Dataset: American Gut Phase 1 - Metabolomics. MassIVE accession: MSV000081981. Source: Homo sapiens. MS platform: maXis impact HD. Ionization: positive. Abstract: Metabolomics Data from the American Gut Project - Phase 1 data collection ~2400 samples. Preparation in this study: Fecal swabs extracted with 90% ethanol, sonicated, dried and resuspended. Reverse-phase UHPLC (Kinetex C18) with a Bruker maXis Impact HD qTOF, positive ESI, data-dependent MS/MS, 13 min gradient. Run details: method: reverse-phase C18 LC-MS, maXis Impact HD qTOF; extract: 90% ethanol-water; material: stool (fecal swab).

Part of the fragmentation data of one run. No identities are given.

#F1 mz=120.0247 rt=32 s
m/z:
78.9819 87.0363 91.0524 96.9947 97.9925 103.0556 105.0469
Abundance:
23 21 62 25 25 100 75

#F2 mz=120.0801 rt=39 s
m/z:
88.0174 91.0521 93.0655 96.9946 103.0546 120.0792
Abundance:
11 15 7 6 12 100

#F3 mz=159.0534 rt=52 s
m/z:
78.9824 95.0172 97.9676 100.0740 112.0743 114.9663 117.9345 120.9628 124.9660 125.0047 128.9487 131.9760 136.9529 141.9556 142.0722 145.9393 146.9616 153.9578
Abundance:
2 3 9 100 4 4 3 4 3 11 11 2 3 7 3 3 6 7

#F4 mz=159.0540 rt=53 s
m/z:
76.9570 78.9987 97.9651 100.0741 106.9940 107.9582 108.9965 117.9432 118.0899 118.9411 124.9979 128.9445 134.9921 135.9441 141.9565 142.0882
Abundance:
8 11 7 100 12 10 8 5 6 15 6 5 7 8 20 17

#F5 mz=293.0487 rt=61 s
m/z:
148.0684 151.0286 152.0677 177.0429 195.0569 214.9377 217.1043 222.0031 227.0776 245.9737 247.0457 248.0686 251.0164 265.0600 266.0620 283.9001 288.0726 293.0526
Abundance:
10 13 9 10 11 10 9 9 10 9 40 10 10 100 20 9 11 17

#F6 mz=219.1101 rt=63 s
m/z:
84.9576 90.0508 95.0445 102.0523 130.0483 134.9216 148.0438 155.9677 165.0871 168.9656 170.0907 174.0931 201.9889 202.1050 203.0788 216.9539 217.1029 219.1093
Abundance:
21 22 21 23 23 17 13 17 22 15 29 19 16 29 16 15 100 59

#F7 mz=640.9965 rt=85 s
m/z:
159.0315 206.0903 264.8207 269.9267 419.8585 462.8706 502.1273 505.0116 519.9979 522.0257 563.0081 565.7866 573.4164 593.7297 602.0340 609.8555 637.9526 641.0042
Abundance:
24 38 23 20 36 29 22 25 21 25 24 23 28 31 85 29 25 100

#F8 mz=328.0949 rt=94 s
m/z:
95.0847 142.0824 142.8983 169.0040 170.9934 182.9747 192.8836 198.0321 203.9080 223.0997 231.8613 261.8774 282.0858 282.9562 284.1119 326.0909 326.1660 328.0952
Abundance:
12 11 10 12 9 8 11 14 11 8 8 12 10 8 10 10 10 100

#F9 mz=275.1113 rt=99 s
m/z:
107.0678 135.1145 150.9881 181.9154 184.0918 189.0047 191.0834 205.0117 208.9834 232.9317 238.8853 251.0327 252.9836 269.8528 273.1968 275.1089
Abundance:
7 10 10 5 8 5 9 6 8 7 9 6 7 5 7 100

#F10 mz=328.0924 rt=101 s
m/z:
87.0549 115.0707 133.0879 134.0360 142.0178 142.0870 142.9983 171.0036 176.9891 210.1221 270.8388 282.0816 288.0185 301.1827 310.0800 311.1038 326.2256 328.0952
Abundance:
8 8 9 9 8 8 8 9 12 9 13 12 11 10 9 10 11 100

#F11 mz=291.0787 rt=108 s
m/z:
123.0771 133.0043 151.0958 164.0412 195.0582 217.8831 221.0754 223.0258 231.0858 238.9126 245.0435 251.9615 256.9516 265.0935 280.0686 289.0922 289.1777 291.0802
Abundance:
9 11 8 7 9 10 8 8 11 15 10 10 9 14 9 16 12 100

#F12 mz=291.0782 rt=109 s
m/z:
129.0541 177.0428 195.0564 203.0605 206.9133 208.9756 209.0022 216.1418 231.0875 241.8587 247.1113 247.2073 249.0467 251.0783 280.0517 289.0893 289.1808 291.0796
Abundance:
6 28 11 8 6 7 8 5 6 6 10 7 7 8 6 81 13 100
